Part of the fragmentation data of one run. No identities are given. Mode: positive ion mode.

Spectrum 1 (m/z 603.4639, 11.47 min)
319.1978=4|320.1996=4|321.2097=75|322.2128=20|
323.2337=3|325.2011=3|337.2043=7|339.2190=100|
340.2230=24|341.2227=3|345.2100=6|346.2210=4|
351.2222=3|357.2294=26|358.2330=4|363.2127=5

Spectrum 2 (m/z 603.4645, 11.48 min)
321.2096=74|322.2122=18|337.2043=6|338.2101=5|
339.2215=100|340.2248=21|341.2255=5|357.2299=30|
358.2339=9|543.3375=4

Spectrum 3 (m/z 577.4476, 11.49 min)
163.0102=7|199.1385=8|204.9319=8|209.0925=11|
217.0610=8|224.1106=10|248.2473=8|265.0671=8|
268.2586=7|280.0919=9|282.2744=9|305.0665=8|
319.2255=10|321.2082=44|322.2122=14|337.1973=8|
339.2180=100|340.2227=13|340.2635=8|341.2403=8|
345.1896=9|351.2431=8|357.2307=20|394.1815=8|
413.3158=8|506.3523=14|507.1363=8|535.3737=8

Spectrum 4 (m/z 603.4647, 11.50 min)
265.2495=3|319.1964=5|321.2097=68|322.2129=16|
339.2196=100|340.2239=22|341.2137=3|357.2303=27|
358.2336=8

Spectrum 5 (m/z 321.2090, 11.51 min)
108.0864=12|110.9754=11|124.9885=20|128.9850=12|
133.0972=12|135.1149=12|155.1463=13|156.8864=11|
165.1695=12|167.0368=11|179.0919=14|179.1132=11|
181.1594=14|186.0505=12|208.0721=14|213.1031=11|
223.2117=11|237.1297=11|240.1211=14|255.1239=12|
256.1389=11|265.1479=20|265.2543=13|276.9961=15|
294.0920=12|313.1950=12|317.2266=11|321.2077=100

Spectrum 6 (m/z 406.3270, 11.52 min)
101.9640=4|143.0512=4|169.0311=4|170.0028=4|
183.1040=4|213.0770=4|237.1218=4|240.0779=5|
246.0945=4|258.1815=4|283.1578=4|302.9047=4|
307.1941=4|315.2349=4|317.2096=4|321.2091=88|
321.2583=5|322.2148=17|322.2541=6|339.1043=4|
339.2190=100|340.2225=13|357.2305=27|360.3240=12|
362.3818=5|363.2424=6|371.2230=4|406.3275=5

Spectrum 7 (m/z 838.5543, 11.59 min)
184.0720=100|185.0796=14|284.2037=15|300.1297=15|
321.2128=15|339.2210=17|367.2399=14|466.4445=15|
514.8022=15|587.1975=15|642.4235=19|653.4733=26|
654.4627=24|655.3511=16|655.4891=62|656.4882=37|
657.5099=14|668.4178=13|672.8398=14|739.0309=15|
777.4658=26|777.6064=16|778.4609=21|779.4705=62|
780.4769=39|781.5039=20|836.5394=16|838.5526=62

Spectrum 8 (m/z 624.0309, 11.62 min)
393.9683=3|455.9878=5|475.9933=4|477.9885=6|
540.0042=14|558.0172=5|622.0295=100|624.0328=3

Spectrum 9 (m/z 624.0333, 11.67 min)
475.9915=3|477.9903=6|540.0061=12|558.0162=4|
622.0292=100|624.0286=4

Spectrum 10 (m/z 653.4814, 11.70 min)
104.0526=13|135.1231=11|137.0735=12|149.0714=12|
149.1321=10|184.0747=11|185.0427=10|191.0797=11|
193.1514=12|195.1564=11|251.1499=10|262.0332=11|
300.6918=11|307.2498=11|313.2076=13|330.2244=10|
355.2455=15|357.2292=10|371.2246=100|371.2664=17|
372.2305=44|374.2408=11|385.2771=10|389.1238=10|
451.7330=11|480.5141=10|506.5402=10|597.2567=10

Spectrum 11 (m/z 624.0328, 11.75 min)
475.9968=4|477.9892=6|540.0059=12|558.0140=6|
622.0292=100|624.0347=4

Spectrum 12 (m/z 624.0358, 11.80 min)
477.9848=5|540.0075=12|558.0162=3|622.0292=100

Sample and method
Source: Mus musculus
Acquired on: maXis
Preparation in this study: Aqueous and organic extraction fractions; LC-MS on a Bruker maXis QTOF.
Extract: aqueous
Study: Mouse dataset
Tags: Mouse
Repository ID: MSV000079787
